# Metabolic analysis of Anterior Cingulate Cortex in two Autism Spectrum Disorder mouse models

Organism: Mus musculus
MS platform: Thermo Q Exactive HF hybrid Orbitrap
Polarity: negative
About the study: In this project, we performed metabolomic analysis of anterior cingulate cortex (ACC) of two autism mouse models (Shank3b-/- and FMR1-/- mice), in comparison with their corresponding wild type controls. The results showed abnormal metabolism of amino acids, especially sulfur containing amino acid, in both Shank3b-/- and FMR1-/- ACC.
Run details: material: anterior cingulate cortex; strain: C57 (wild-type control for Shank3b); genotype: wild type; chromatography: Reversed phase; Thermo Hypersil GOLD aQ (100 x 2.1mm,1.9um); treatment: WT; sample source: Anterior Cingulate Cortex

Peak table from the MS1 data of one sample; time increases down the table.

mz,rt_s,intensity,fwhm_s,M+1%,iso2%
160.939,587,2.0e5,8,-,-
241.055,589,1.2e5,4,-,-
115.899,589,2.3e5,5,-,-
116.906,589,1.5e5,5,-,-
235.988,591,1.1e5,4,-,-
115.943,591,2.3e5,3,13,-
235.040,591,1.5e5,3,-,-
116.951,591,1.4e5,3,-,-
236.039,592,1.5e5,4,-,-
235.906,593,1.3e5,4,23,-
116.931,593,1.6e5,2,-,-
235.988,593,9.8e4,2,-,-
115.923,593,2.6e5,2,-,-
236.042,594,1.4e5,3,-,-
235.912,594,1.1e5,3,-,-
237.978,595,1.0e5,9,-,-
302.234,595,1.0e5,6,-,-
115.899,595,2.3e5,2,-,-
116.907,595,1.5e5,2,-,-
115.924,596,2.4e5,1,-,-
115.916,596,1.2e5,13,-,-
236.036,596,1.1e5,3,-,-
173.119,597,2.5e5,5,12,-
235.913,598,1.0e5,3,-,-
115.944,599,2.3e5,3,-,-
236.039,599,1.5e5,14,-,-
116.952,599,1.4e5,3,-,-
115.917,599,9.8e4,7,-,-
121.030,599,5.5e5,243,-,-
235.988,599,9.5e4,4,-,-
199.134,600,1.8e5,7,-,-
297.135,600,1.5e5,5,-,-
237.978,601,1.0e5,8,-,-
160.939,601,1.9e5,7,14,-
115.923,602,2.0e5,2,-,-
221.082,602,2.0e5,5,16,-
115.916,602,1.1e5,8,-,-
116.906,603,1.5e5,5,-,-
235.988,603,1.1e5,3,-,-
228.161,603,7.1e5,4,15,-
115.900,604,2.0e5,8,-,-
236.042,604,1.3e5,5,-,-
241.074,605,1.4e5,5,-,-
115.944,606,2.2e5,2,-,-
116.953,606,1.3e5,2,-,-
115.924,607,2.1e5,2,-,-
235.040,608,1.6e5,6,-,-
115.943,608,2.4e5,4,-,-
116.951,608,1.5e5,8,-,-
129.093,608,1.0e6,7,7,-
115.916,608,1.2e5,6,-,-
235.988,609,9.6e4,5,-,-
165.041,610,5.6e5,4,-,-
149.010,610,3.4e5,4,-,-
116.953,610,1.2e5,2,-,-
116.907,610,1.2e5,4,-,-
236.043,610,1.1e5,2,-,-
115.900,612,1.9e5,2,-,-
115.945,613,2.2e5,3,-,-
115.916,614,1.4e5,7,-,-
115.898,614,2.5e5,4,-,-
116.906,614,1.5e5,5,-,-
115.916,615,1.2e5,10,-,-
235.908,616,1.4e5,11,-,-
163.077,616,1.2e5,7,-,-
235.911,617,1.2e5,3,-,-
115.944,618,2.4e5,3,-,-
116.951,618,1.5e5,5,-,-
236.041,618,1.4e5,1,-,-
115.899,618,2.4e5,3,-,-
221.119,618,1.0e5,4,-,-
237.978,619,1.0e5,52,-,-
265.112,619,1.1e5,4,-,-
115.943,620,2.3e5,4,-,-
235.906,620,1.1e5,5,-,-
160.939,620,2.0e5,15,-,-
235.987,620,9.6e4,6,-,-
235.912,621,9.5e4,2,-,-
115.944,621,2.5e5,5,-,-
115.916,621,1.1e5,6,-,-
115.899,622,2.2e5,4,-,-
116.907,622,1.4e5,4,-,-
116.953,623,1.3e5,6,-,-
236.043,623,1.2e5,6,-,-
115.898,624,2.6e5,7,-,-
115.924,624,2.5e5,5,-,-
274.049,625,1.3e5,3,26,-
235.908,625,1.3e5,6,-,-
115.916,625,1.2e5,7,-,-
115.923,627,2.7e5,2,-,-
116.951,627,1.6e5,6,-,-
115.943,628,2.5e5,4,-,-
116.931,628,1.5e5,3,-,-
236.038,628,1.4e5,3,-,-
235.912,628,1.2e5,9,-,-
223.029,629,2.0e5,5,-,-
369.229,629,1.9e5,13,24,-
115.943,632,2.5e5,5,-,-
115.942,632,1.5e5,2,-,-
115.945,633,2.1e5,3,-,-
236.037,634,1.2e5,4,-,-
236.041,634,1.3e5,8,-,-
116.952,635,1.5e5,7,-,-
115.916,636,1.5e5,20,-,-
243.161,637,7.5e5,5,13,-
116.906,637,1.6e5,10,-,-
235.909,637,1.2e5,11,-,-
115.924,638,3.0e5,1,-,-
201.150,638,2.3e5,4,15,-
115.900,638,2.1e5,2,-,-
236.043,638,1.2e5,7,-,-
115.944,640,2.5e5,3,-,-
115.898,640,2.7e5,7,-,-
173.119,641,2.3e5,4,-,-
116.951,643,1.5e5,4,-,-
295.123,643,1.1e5,4,-,-
236.037,643,9.4e4,4,-,-
115.917,644,1.2e5,18,-,-
255.070,645,2.0e5,3,-,-
141.093,645,1.6e5,9,-,-
115.944,646,2.6e5,2,-,-
116.952,646,1.5e5,2,-,-
236.039,646,1.2e5,6,-,-
160.939,646,2.0e5,4,-,-
115.924,648,3.0e5,1,-,-
116.932,648,1.9e5,2,-,-
225.150,648,9.4e4,4,-,-
185.119,648,1.6e5,5,-,-
115.916,648,1.3e5,4,-,-
213.150,649,2.0e5,9,-,-
293.097,650,9.5e4,4,-,-
115.943,651,2.2e5,3,-,-
259.109,651,1.2e5,4,-,-
223.029,651,3.1e5,5,-,-
116.906,652,1.6e5,11,-,-
115.916,652,1.3e5,9,-,-
220.102,652,1.3e5,3,-,-
255.161,652,1.1e5,8,-,-
202.091,655,1.5e5,4,-,-
236.097,655,1.8e5,3,-,-
160.939,656,2.1e5,3,-,-
369.229,657,6.4e5,4,20,-
177.093,657,4.8e5,4,14,-
193.088,657,1.3e5,5,-,-
115.943,659,2.6e5,2,-,-
236.040,660,1.2e5,15,-,-
115.916,661,1.4e5,8,-,-
115.944,661,3.0e5,8,-,-
116.952,661,1.8e5,11,-,-
187.134,662,1.2e5,4,-,-
236.079,662,1.9e5,4,-,-
188.112,662,1.3e5,3,-,-
367.213,663,1.1e5,22,-,-
115.917,665,1.7e5,10,-,-
115.944,665,2.9e5,6,-,-
222.078,665,2.4e5,5,-,-
116.952,665,1.7e5,3,-,-
619.263,666,9.5e4,4,-,-
115.898,667,2.9e5,5,12,-
173.119,667,1.4e5,10,-,-
160.939,668,2.3e5,9,-,-
324.219,668,1.0e5,6,-,-
115.917,668,1.5e5,8,-,-
353.234,669,1.4e5,4,20,-
232.935,669,1.2e5,143,-,-
116.953,670,1.7e5,4,-,-
315.176,670,1.2e5,4,-,-
253.145,670,9.4e4,4,-,-
209.155,670,1.0e5,3,-,-
115.917,670,1.3e5,5,-,-
116.951,671,1.8e5,6,-,-
236.039,671,1.1e5,12,-,-
160.972,671,1.0e5,16,-,-
115.924,671,2.4e5,2,-,-
115.943,672,2.8e5,2,-,-
299.027,672,1.7e5,4,-,-
279.128,672,1.2e5,6,-,-
115.916,673,1.5e5,7,-,-
369.229,673,2.6e5,5,22,-
391.181,673,1.0e5,6,-,-
341.144,674,9.7e4,6,-,-
212.076,674,6.4e5,5,13,-
235.908,674,9.4e4,15,-,-
213.150,675,1.5e5,7,-,-
236.042,675,9.5e4,3,-,-
383.256,676,2.2e5,5,24,-
323.235,676,2.1e5,4,19,-
115.916,677,1.6e5,13,-,-
116.907,677,1.5e5,10,-,-
115.899,677,2.8e5,2,-,-
1069.530,678,9.7e4,5,-,-
351.219,678,6.2e5,4,-,-
315.198,679,1.8e5,5,22,-
283.192,679,1.5e5,10,-,-
115.944,679,3.0e5,10,13,-
257.177,679,2.7e5,5,-,-
333.208,679,2.0e5,5,28,-
115.917,679,1.2e5,4,-,-
352.222,679,1.4e5,4,-,-
160.939,680,2.4e5,2,-,-
